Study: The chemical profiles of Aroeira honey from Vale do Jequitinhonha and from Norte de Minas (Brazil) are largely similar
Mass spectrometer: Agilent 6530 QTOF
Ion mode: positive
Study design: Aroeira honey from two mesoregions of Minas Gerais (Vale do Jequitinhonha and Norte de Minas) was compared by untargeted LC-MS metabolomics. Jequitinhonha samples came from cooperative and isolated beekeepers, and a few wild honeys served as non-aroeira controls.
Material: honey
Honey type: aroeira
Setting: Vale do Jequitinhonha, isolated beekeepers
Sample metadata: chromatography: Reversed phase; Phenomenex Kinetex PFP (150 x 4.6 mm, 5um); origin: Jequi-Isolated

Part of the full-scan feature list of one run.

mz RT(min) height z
141.959 4.14 1.1e3 -
133.064 4.14 9.3e2 -
392.288 4.14 8.9e2 -
116.931 4.15 1.6e3 -
316.998 4.16 1.1e3 -
124.895 4.16 9.8e2 -
250.089 4.17 1.2e3 -
113.964 4.18 1.9e3 -
233.136 4.18 1.1e3 -
241.029 4.18 9.6e2 -
275.110 4.18 1.7e3 -
110.009 4.18 1.6e3 -
114.062 4.18 9.7e2 -
140.957 4.20 2.2e3 -
156.980 4.20 1.7e3 -
236.150 4.20 1.2e3 -
229.155 4.21 1.3e3 -
250.086 4.21 9.7e2 -
115.038 4.22 1.1e3 -
126.967 4.22 9.3e2 -
109.943 4.24 2.9e3 -
122.097 4.24 2.8e3 -
125.928 4.24 1.1e3 -
138.964 4.25 3.0e3 -
329.174 4.25 1.7e3 -
144.103 4.25 1.1e3 -
125.024 4.26 1.3e3 -
381.102 4.26 1.0e3 -
279.162 4.27 1.6e3 -
193.931 4.27 1.2e3 -
241.028 4.28 9.4e2 -
142.949 4.28 8.7e2 -
112.956 4.29 2.0e3 -
135.081 4.29 1.2e3 -
198.933 4.29 9.7e2 -
441.803 4.30 1.5e3 -
124.937 4.30 8.7e2 -
234.906 4.31 9.0e2 -
127.070 4.31 9.0e2 -
152.981 4.32 1.5e3 -
244.941 4.33 1.4e3 -
134.943 4.33 1.1e3 -
114.067 4.33 9.3e2 -
236.151 4.33 9.3e2 -
122.965 4.34 2.3e3 -
235.171 4.34 1.3e3 -
204.981 4.34 1.0e3 -
257.251 4.34 1.0e3 -
297.239 4.35 3.3e3 1
315.157 4.35 2.5e3 1
109.944 4.35 2.3e3 -
579.293 4.35 2.1e3 -
255.269 4.35 1.8e3 -
167.034 4.35 1.7e3 -
105.033 4.35 1.5e3 -
271.203 4.35 1.1e3 -
123.116 4.35 1.0e3 -
313.178 4.35 9.8e2 -
241.026 4.35 9.7e2 -
341.267 4.35 9.3e2 -
329.173 4.35 2.5e3 1
245.080 4.35 1.4e3 -
179.068 4.35 1.3e3 -
121.101 4.35 8.9e2 -
107.085 4.35 8.9e2 -
279.159 4.36 2.1e3 -
273.185 4.36 1.6e3 -
271.262 4.36 1.2e3 -
150.110 4.36 1.1e3 -
943.991 4.37 1.8e3 -
129.057 4.37 1.0e3 -
161.060 4.38 2.9e3 -
234.150 4.39 1.6e3 -
158.996 4.39 1.1e3 -
316.995 4.39 1.0e3 -
126.952 4.39 9.6e2 -
394.301 4.39 9.1e2 -
130.994 4.39 8.9e2 -
213.186 4.40 9.5e2 -
235.011 4.40 8.8e2 -
179.072 4.40 1.2e3 -
392.288 4.41 1.2e3 -
207.033 4.41 1.2e3 -
273.219 4.42 1.2e3 -
133.065 4.42 1.1e3 -
125.025 4.42 1.0e3 -
325.272 4.43 9.2e2 -
168.885 4.43 9.1e2 -
180.975 4.43 8.7e2 -
170.994 4.44 1.0e3 -
122.096 4.45 3.0e3 -
100.933 4.45 2.1e3 -
109.944 4.45 2.0e3 -
122.967 4.45 1.8e3 -
174.992 4.46 1.8e3 -
125.928 4.46 9.7e2 -
126.968 4.46 9.4e2 -
407.118 4.47 1.1e3 -
104.108 4.47 8.7e2 -
132.102 4.48 1.3e3 -
120.908 4.49 1.1e3 -
391.285 4.50 3.4e3 -
339.127 4.50 2.1e3 -
445.795 4.50 9.1e2 -
141.002 4.51 1.5e3 -
109.028 4.51 1.4e3 -
122.053 4.51 1.3e3 -
332.992 4.51 9.4e2 -
156.923 4.51 9.3e2 -
316.995 4.52 9.4e2 -
114.949 4.53 9.5e2 -
126.949 4.53 9.4e2 -
170.997 4.54 1.3e3 -
125.927 4.55 1.6e3 -
353.304 4.55 1.4e3 -
109.944 4.56 2.1e3 -
297.243 4.56 1.3e3 -
273.182 4.56 1.1e3 -
107.070 4.56 9.7e2 -
124.964 4.56 9.1e2 -
152.903 4.56 2.7e3 -
244.942 4.56 1.9e3 -
124.040 4.58 1.1e3 -
134.941 4.60 1.0e3 -
241.030 4.60 9.6e2 -
309.123 4.60 9.2e2 -
219.047 4.61 1.4e3 -
111.043 4.62 9.3e2 -
198.930 4.62 9.4e2 -
269.109 4.63 2.7e3 -
243.943 4.63 9.0e2 -
217.106 4.63 8.7e2 -
365.106 4.64 1.2e3 -
142.947 4.64 8.6e2 -
116.932 4.65 1.5e3 -
126.969 4.65 1.1e3 -
119.034 4.66 1.5e3 -
170.994 4.66 1.3e3 -
441.802 4.67 1.4e3 -
122.967 4.68 2.1e3 -
106.973 4.68 1.0e3 -
250.085 4.68 8.8e2 -
111.045 4.70 1.1e3 -
331.317 4.70 9.0e2 -
441.298 4.72 1.1e3 -
120.908 4.72 1.0e3 -
315.157 4.72 9.8e2 -
273.182 4.72 8.9e2 -
115.039 4.72 1.3e3 -
122.946 4.73 1.0e3 -
182.082 4.73 1.0e3 -
174.992 4.74 1.6e3 -
258.134 4.74 1.4e3 -
255.268 4.74 1.1e3 -
316.994 4.74 9.6e2 -
120.954 4.75 2.5e3 -
100.935 4.75 1.5e3 -
309.121 4.76 1.3e3 -
114.948 4.76 9.8e2 -
141.958 4.77 1.4e3 -
295.158 4.77 1.4e3 -
166.959 4.78 1.9e3 -
393.297 4.78 1.9e3 -
150.113 4.78 1.2e3 -
279.159 4.79 1.4e3 -
149.062 4.79 1.4e3 -
179.070 4.79 1.2e3 -
126.969 4.79 9.4e2 -
328.130 4.80 1.7e3 1
298.129 4.80 1.4e3 -
233.136 4.80 9.9e2 -
180.972 4.80 8.8e2 -
445.795 4.81 1.0e3 -
311.139 4.81 9.6e2 -
353.301 4.82 9.3e2 -
271.264 4.82 9.1e2 -
219.078 4.83 1.3e3 -
273.185 4.83 1.1e3 -
106.974 4.83 9.2e2 -
308.113 4.84 2.9e3 -
265.025 4.84 1.1e3 -
148.041 4.85 1.5e3 -
248.148 4.85 1.1e3 -
295.164 4.85 9.5e2 -
207.030 4.85 8.9e2 -
219.048 4.86 1.3e3 -
128.049 4.86 1.3e3 -
298.134 4.86 1.1e3 -
441.295 4.86 9.7e2 -
234.150 4.87 1.3e3 -
112.998 4.88 9.0e2 -
280.118 4.89 2.4e3 1
300.144 4.89 1.6e3 -
193.930 4.90 1.6e3 -
140.961 4.90 1.3e3 -
345.138 4.91 3.3e3 1
279.158 4.91 1.3e3 -
344.193 4.91 9.4e2 -
366.116 4.92 2.0e3 -
132.102 4.93 2.0e3 -
207.034 4.93 9.2e2 -
241.943 4.94 1.5e3 -
216.126 4.94 1.1e3 -
329.085 4.96 1.9e3 1
174.126 4.96 8.9e2 -
122.967 4.97 2.0e3 -
328.131 4.97 1.4e3 -
165.091 4.97 9.8e2 -
118.066 4.98 2.3e3 -
220.030 4.98 1.4e3 -
190.060 4.98 9.1e2 -
298.128 4.98 8.6e2 -
137.060 4.99 2.6e3 -
107.049 4.99 2.5e3 -
244.945 4.99 1.3e3 -
318.004 4.99 9.3e2 -
109.065 5.00 2.3e3 -
365.106 5.00 1.9e3 -
103.055 5.00 1.4e3 -
114.066 5.00 1.2e3 -
316.993 5.00 9.7e2 -
204.061 5.00 8.9e2 -
100.933 5.01 1.9e3 -
236.149 5.01 1.2e3 -
445.798 5.01 1.1e3 -
265.022 5.02 1.0e3 -
226.046 5.02 1.0e3 -
119.087 5.03 9.5e2 -
135.080 5.03 9.2e2 -
144.102 5.04 1.4e3 -
102.944 5.04 1.3e3 -
126.949 5.04 1.1e3 -
116.931 5.05 1.4e3 -
108.915 5.05 9.0e2 -
248.152 5.05 1.1e3 -
198.930 5.05 9.1e2 -
152.058 5.05 8.7e2 -
120.908 5.06 1.2e3 -
314.093 5.06 1.1e3 -
122.057 5.06 1.0e3 -
315.158 5.07 1.1e3 -
120.050 5.07 1.0e3 -
295.159 5.08 1.6e3 -
316.135 5.09 1.1e3 -
233.137 5.09 1.0e3 -
276.197 5.10 1.3e3 -
229.155 5.10 2.9e3 -
126.967 5.10 1.3e3 -
234.908 5.10 1.0e3 -
309.120 5.10 9.9e2 -
207.034 5.10 8.7e2 -
124.043 5.10 8.7e2 -
223.066 5.10 8.7e2 -
282.134 5.11 2.5e3 -
230.139 5.11 2.2e3 -
161.063 5.11 1.4e3 -
219.047 5.11 1.3e3 -
104.009 5.11 1.2e3 -
216.122 5.11 9.9e2 -
275.111 5.12 1.4e3 -
303.144 5.13 9.4e2 -
157.008 5.14 1.1e3 -
230.142 5.15 2.8e3 -
441.801 5.15 1.4e3 -
154.975 5.15 1.1e3 -
258.134 5.16 2.8e3 -
265.025 5.16 1.1e3 -
121.029 5.16 1.8e3 -
126.968 5.16 9.9e2 -
149.062 5.17 1.1e3 -
107.068 5.18 1.2e3 -
278.150 5.18 1.0e3 -
419.316 5.18 9.7e2 -
392.286 5.18 9.5e2 -
353.304 5.18 8.8e2 -
220.925 5.18 8.7e2 -
382.148 5.19 1.3e3 -
102.944 5.19 9.7e2 -
248.152 5.20 1.0e3 -
105.035 5.20 9.4e2 -
243.940 5.20 8.7e2 -
141.958 5.21 1.4e3 -
189.067 5.21 1.3e3 -
216.942 5.21 1.1e3 -
506.187 5.22 2.9e3 1
134.893 5.22 1.9e3 -
126.949 5.23 1.0e3 -
180.972 5.24 1.1e3 -
127.074 5.24 1.1e3 -
109.101 5.24 9.7e2 -
236.150 5.25 1.0e3 -
488.171 5.25 9.0e2 -
149.059 5.26 1.5e3 -
296.114 5.26 1.1e3 -
165.901 5.26 8.7e2 -
121.029 5.26 1.6e3 -
144.100 5.26 1.2e3 -
150.092 5.27 1.5e3 -
279.159 5.28 1.5e3 -
130.063 5.28 1.3e3 -
265.022 5.28 1.0e3 -
311.137 5.28 9.3e2 -
297.241 5.29 1.3e3 -
122.054 5.29 1.1e3 -
203.080 5.29 9.4e2 -
114.065 5.29 9.4e2 -
154.976 5.30 1.1e3 -
125.024 5.30 1.0e3 -
130.066 5.31 1.2e3 -
219.050 5.31 1.1e3 -
441.298 5.31 8.9e2 -
144.103 5.32 1.7e3 -
175.086 5.32 1.6e3 -
141.961 5.32 9.6e2 -
102.943 5.32 9.0e2 -
132.046 5.32 1.2e3 -
316.996 5.32 9.2e2 -
170.996 5.33 1.5e3 -
166.959 5.34 1.6e3 -
137.964 5.35 1.3e3 -
158.060 5.35 1.0e3 -
216.978 5.35 9.4e2 -
104.010 5.36 9.0e2 -
122.053 5.37 1.2e3 -
329.171 5.37 1.1e3 -
124.964 5.37 1.1e3 -
167.034 5.38 1.3e3 -
265.025 5.38 1.1e3 -
162.128 5.38 1.0e3 -
255.268 5.38 9.1e2 -
174.991 5.39 1.7e3 -
393.302 5.39 1.1e3 -
198.932 5.39 1.0e3 -
178.099 5.39 8.9e2 -
194.116 5.40 1.3e3 -
127.073 5.40 1.2e3 -
234.904 5.40 1.0e3 -
128.049 5.41 1.8e3 -
116.931 5.41 1.5e3 -
277.145 5.41 9.7e2 -
179.069 5.41 9.3e2 -
148.039 5.41 9.3e2 -
241.155 5.42 2.0e3 -
234.149 5.42 1.8e3 -
148.042 5.42 1.5e3 -
135.044 5.42 1.0e3 -
150.114 5.42 9.7e2 -
259.070 5.43 1.2e3 -
152.059 5.43 1.1e3 -
158.153 5.43 8.8e2 -
441.803 5.43 1.1e3 -
118.065 5.44 1.6e3 -
219.075 5.44 1.1e3 -
245.079 5.45 9.6e2 -
344.136 5.47 1.2e3 -
308.114 5.47 1.1e3 -
234.907 5.47 1.0e3 -
194.079 5.48 1.4e3 -
161.060 5.48 1.3e3 -
114.951 5.48 9.3e2 -
140.957 5.49 2.0e3 -
134.942 5.49 1.0e3 -
456.208 5.50 1.5e3 -
126.966 5.50 1.1e3 -
299.113 5.50 9.4e2 -
217.106 5.50 9.4e2 -
124.963 5.50 9.2e2 -
135.039 5.50 9.1e2 -
121.029 5.51 2.1e3 -
255.270 5.51 1.4e3 -
306.080 5.52 1.3e3 -
105.033 5.52 1.1e3 -
221.090 5.52 9.2e2 -
122.054 5.53 1.2e3 -
445.797 5.53 1.2e3 -
109.944 5.53 1.1e3 -
412.216 5.53 9.9e2 -
114.066 5.53 9.8e2 -
150.111 5.53 8.7e2 -
110.071 5.53 2.1e3 -
276.143 5.54 1.5e3 -
203.083 5.54 9.9e2 -
188.880 5.55 9.8e2 -
291.070 5.55 9.7e2 -
104.009 5.56 1.2e3 -
102.945 5.58 9.9e2 -
241.031 5.58 9.3e2 -
393.301 5.59 1.3e3 -
156.926 5.59 1.0e3 -
244.942 5.59 2.3e3 -
136.061 5.59 9.8e2 -
353.302 5.61 9.6e2 -
275.111 5.62 2.0e3 -
149.062 5.62 1.2e3 -
309.122 5.62 1.1e3 -
103.056 5.63 1.1e3 -
162.130 5.63 8.9e2 -
382.147 5.64 1.4e3 -
124.040 5.64 1.0e3 -
115.931 5.64 9.5e2 -
